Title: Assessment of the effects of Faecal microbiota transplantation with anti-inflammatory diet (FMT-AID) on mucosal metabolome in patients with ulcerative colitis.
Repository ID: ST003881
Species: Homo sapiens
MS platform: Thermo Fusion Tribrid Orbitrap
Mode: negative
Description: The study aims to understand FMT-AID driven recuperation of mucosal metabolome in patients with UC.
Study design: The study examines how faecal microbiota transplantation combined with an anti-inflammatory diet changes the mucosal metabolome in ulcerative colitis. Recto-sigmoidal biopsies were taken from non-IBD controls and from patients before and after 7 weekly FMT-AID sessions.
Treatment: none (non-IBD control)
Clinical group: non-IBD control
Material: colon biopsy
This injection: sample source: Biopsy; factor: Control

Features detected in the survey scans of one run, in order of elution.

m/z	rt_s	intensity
383.031	146	7.9e3
327.997	146	7.7e3
196.062	146	7.4e3
259.999	146	5.9e3
300.986	148	2.0e4
243.054	148	1.9e4
424.136	148	1.3e4
300.026	148	1.2e4
378.012	148	1.0e4
554.124	148	8.4e3
306.067	148	7.2e3
304.050	148	6.1e3
199.098	148	5.8e3
88.040	150	6.3e4
189.040	150	6.2e4
198.038	150	3.7e4
193.010	150	1.3e4
260.009	150	1.2e4
289.011	150	1.0e4
400.021	150	9.9e3
306.068	150	8.9e3
144.030	150	6.8e3
110.025	152	3.2e4
331.079	152	2.2e4
243.057	152	2.1e4
269.059	152	1.7e4
437.967	152	1.6e4
307.055	152	1.4e4
361.998	152	1.2e4
419.101	152	9.9e3
327.024	152	8.0e3
301.021	152	6.3e3
319.078	153	9.5e4
387.985	153	8.8e4
473.074	153	3.0e4
290.065	153	2.6e4
594.179	153	2.4e4
342.987	153	2.1e4
273.073	153	2.0e4
373.020	153	1.6e4
333.058	153	1.6e4
89.015	153	1.2e4
540.044	153	1.1e4
72.267	153	9.3e3
430.999	153	8.4e3
304.115	153	8.3e3
344.987	153	7.7e3
385.990	153	6.7e3
250.000	153	6.3e3
357.055	155	8.8e4
379.037	155	8.0e4
173.539	155	3.7e4
244.060	155	3.4e4
243.055	155	3.4e4
200.056	155	3.3e4
243.104	155	1.8e4
455.972	155	1.7e4
140.035	155	1.7e4
363.012	155	1.2e4
306.048	155	9.6e3
281.043	155	8.9e3
541.061	155	8.7e3
182.046	155	8.4e3
393.941	155	7.9e3
196.985	155	7.6e3
165.040	155	7.0e3
259.057	155	6.8e3
335.073	155	6.6e3
154.919	155	6.2e3
289.079	157	2.1e4
406.104	157	1.4e4
260.045	157	9.5e3
112.023	157	8.9e3
409.027	157	8.1e3
280.014	157	8.1e3
377.956	157	7.7e3
181.938	157	6.9e3
139.004	157	5.9e3
275.010	159	5.5e4
130.087	159	5.0e4
157.901	159	2.4e4
191.946	159	2.3e4
389.003	159	1.4e4
284.026	159	1.2e4
316.948	159	1.2e4
360.099	159	8.9e3
412.061	159	8.8e3
324.993	159	8.1e3
173.118	159	7.1e3
321.015	160	4.3e4
278.018	160	2.0e4
206.968	160	1.9e4
326.972	160	1.9e4
370.998	160	1.4e4
342.997	160	1.1e4
187.889	160	6.9e3
146.046	160	6.2e3
129.976	162	2.9e4
329.085	162	2.6e4
302.066	162	2.0e4
196.885	162	1.4e4
232.945	162	1.2e4
340.993	162	1.1e4
166.943	162	6.3e3
146.966	164	7.0e4
422.942	164	7.0e3
232.915	164	6.7e3
410.047	164	5.8e3
177.020	164	5.5e3
164.947	166	1.1e5
164.957	166	5.5e4
303.981	166	1.3e4
147.066	166	1.1e4
85.029	166	6.8e3
252.916	166	6.0e3
150.026	166	5.8e3
226.928	168	1.8e4
204.967	168	1.4e4
186.904	168	1.3e4
160.939	168	1.1e4
243.947	168	7.5e3
161.894	168	7.4e3
123.946	168	7.4e3
114.056	168	6.6e3
291.875	168	6.2e3
440.889	168	5.7e3
88.988	169	7.4e4
190.928	169	6.3e4
242.011	169	5.3e4
72.993	169	5.2e4
142.996	169	2.8e4
162.893	169	1.6e4
196.985	169	1.6e4
166.015	169	1.2e4
258.916	169	1.0e4
511.143	169	8.9e3
184.890	169	8.3e3
177.021	169	8.1e3
316.887	169	8.0e3
281.950	169	7.8e3
234.977	169	7.8e3
116.942	169	7.3e3
142.914	169	7.2e3
322.887	169	6.9e3
428.958	169	5.9e3
342.120	169	5.6e3
174.023	171	7.6e4
283.903	171	5.7e4
91.005	171	4.0e4
91.013	171	3.7e4
89.034	171	1.6e4
237.088	171	1.4e4
309.998	171	1.1e4
320.092	171	1.0e4
293.973	171	1.0e4
143.933	171	9.3e3
221.082	171	8.5e3
158.893	171	7.4e3
112.988	171	7.1e3
248.910	171	6.8e3
140.967	171	6.4e3
368.999	173	5.3e4
130.033	173	1.6e4
285.073	173	1.1e4
203.936	173	7.3e3
102.933	173	6.9e3
75.001	173	6.4e3
139.004	173	5.8e3
299.919	173	5.3e3
303.084	175	5.2e4
90.994	175	4.0e4
241.892	175	1.7e4
103.028	175	1.2e4
422.088	175	9.0e3
96.949	175	7.7e3
75.010	175	7.6e3
201.113	175	6.9e3
274.955	175	6.5e3
286.105	175	6.4e3
273.002	176	7.1e4
300.986	176	1.9e4
239.015	176	1.6e4
188.018	176	1.5e4
133.050	176	1.1e4
129.036	176	1.1e4
315.950	176	9.1e3
147.047	176	8.6e3
307.003	176	6.6e3
152.996	176	6.3e3
146.938	178	3.0e4
339.992	178	2.7e4
222.989	178	2.2e4
391.901	178	1.6e4
104.021	178	1.3e4
207.015	178	1.2e4
103.042	178	1.1e4
160.999	178	1.0e4
103.052	178	8.5e3
213.888	178	7.8e3
325.065	178	7.1e3
197.940	178	6.6e3
198.936	180	5.3e4
451.121	180	5.1e4
399.010	180	8.0e3
132.012	180	7.2e3
170.941	180	6.3e3
196.941	180	6.1e3
225.113	180	5.9e3
173.007	182	1.7e4
371.121	182	1.2e4
248.919	182	1.1e4
232.029	182	8.9e3
119.947	182	8.6e3
304.087	182	7.6e3
172.061	182	6.9e3
283.913	182	5.6e3
208.933	184	1.0e4
239.913	184	8.5e3
139.040	184	7.4e3
369.861	184	6.4e3
441.092	184	6.2e3
359.871	184	5.8e3
233.947	185	1.3e4
268.938	185	4.7e3
161.045	187	8.0e4
267.064	187	2.1e4
190.072	187	1.2e4
155.035	187	7.5e3
133.923	187	5.7e3
350.072	189	3.6e4
328.090	189	3.3e4
378.081	189	1.2e4
665.061	189	1.0e4
112.004	189	7.7e3
257.078	189	7.0e3
418.060	189	5.8e3
365.051	191	5.0e4
655.109	191	3.8e4
267.067	191	2.4e4
306.077	191	2.3e4
550.166	191	2.2e4
361.091	191	2.2e4
267.025	191	1.9e4
318.061	191	1.5e4
345.080	191	1.1e4
383.085	191	1.1e4
338.067	191	9.5e3
442.104	191	9.3e3
406.991	191	9.2e3
618.191	191	8.4e3
412.043	191	7.9e3
232.083	191	7.6e3
293.070	191	7.5e3
411.996	192	7.9e4
397.032	192	7.3e4
268.071	192	6.7e4
403.049	192	6.2e4
387.023	192	4.0e4
385.010	192	3.9e4
326.057	192	3.9e4
67.905	192	3.7e4
557.136	192	3.5e4
649.092	192	3.5e4
366.999	192	2.6e4
325.032	192	2.4e4
313.079	192	2.2e4
465.019	192	2.1e4
461.979	192	1.9e4
380.052	192	1.9e4
357.105	192	1.7e4
479.984	192	1.7e4
471.036	192	1.2e4
67.906	192	1.1e4
415.004	192	1.1e4
677.091	192	1.0e4
387.033	192	9.8e3
711.071	192	9.6e3
66.768	192	8.8e3
304.068	192	8.7e3
352.051	192	8.6e3
320.073	192	8.1e3
533.006	192	7.3e3
68.016	192	7.0e3
610.125	192	5.8e3
66.769	192	5.1e3
664.057	194	3.6e4
91.013	194	3.5e4
267.122	194	1.9e4
343.090	194	1.8e4
709.111	194	1.7e4
267.085	194	1.3e4
417.953	194	9.4e3
455.011	194	8.1e3
267.087	194	7.4e3
114.056	194	7.0e3
571.131	194	6.4e3
351.035	194	6.3e3
671.074	196	1.0e4
125.035	196	8.7e3
172.958	196	6.1e3
173.009	196	6.0e3
139.004	196	5.9e3
218.067	198	3.1e4
345.142	198	1.4e4
163.941	198	1.3e4
159.894	198	1.2e4
199.072	198	1.1e4
231.099	198	7.5e3
112.051	198	7.5e3
732.044	198	6.8e3
173.538	199	4.1e4
91.013	199	3.5e4
196.985	199	1.4e4
198.885	199	8.9e3
432.014	199	7.6e3
139.040	199	7.0e3
160.070	199	5.8e3
437.849	199	5.8e3
166.975	201	5.4e4
404.179	201	5.2e4
177.021	201	8.3e3
219.931	201	8.3e3
320.051	201	8.0e3
114.990	201	7.5e3
418.030	203	5.4e4
410.032	203	2.7e4
240.051	203	2.5e4
371.901	203	1.7e4
425.997	203	1.7e4
203.946	203	1.6e4
440.012	203	1.6e4
264.137	203	1.5e4
275.919	203	1.4e4
260.916	203	1.4e4
197.902	203	1.3e4
591.178	203	1.2e4
205.933	203	1.2e4
325.862	203	1.0e4
158.893	203	8.3e3
184.061	203	7.9e3
243.947	203	7.7e3
162.940	203	6.9e3
171.947	203	6.1e3
303.914	205	4.0e4
91.013	205	3.2e4
353.896	205	2.3e4
179.936	205	1.8e4
444.138	205	1.5e4
359.853	205	1.1e4
410.047	205	9.4e3
490.143	205	8.8e3
196.062	205	7.9e3
268.869	205	7.7e3
241.883	207	4.8e4
360.971	207	3.8e4
418.980	207	2.8e4
248.900	207	2.6e4
261.851	207	1.6e4
160.893	207	1.3e4
219.078	207	1.3e4
440.961	207	1.3e4
291.884	207	1.1e4
232.935	207	1.1e4
227.894	207	1.0e4
316.887	207	9.6e3
237.930	207	9.2e3
440.889	207	8.9e3
328.904	207	6.9e3
112.972	207	6.1e3
163.897	207	5.4e3
146.966	208	7.1e4
292.140	208	4.0e4
186.929	208	3.9e4
404.015	208	3.5e4
233.931	208	3.0e4
291.865	208	2.3e4
419.988	208	2.2e4
378.919	208	1.7e4
316.948	208	1.5e4
579.027	208	1.4e4
209.927	208	1.4e4
119.947	208	8.9e3
446.906	208	7.3e3
286.908	208	7.0e3
174.952	208	6.7e3
234.977	208	6.6e3
587.030	208	5.8e3
204.942	210	3.2e4
383.114	210	2.7e4
229.874	210	1.4e4
73.970	210	1.2e4
190.888	210	1.2e4
449.027	210	9.1e3
356.831	210	8.2e3
202.108	210	8.1e3
201.113	210	7.0e3
237.917	210	6.9e3
113.061	210	6.7e3
418.039	210	6.5e3
380.015	210	6.4e3
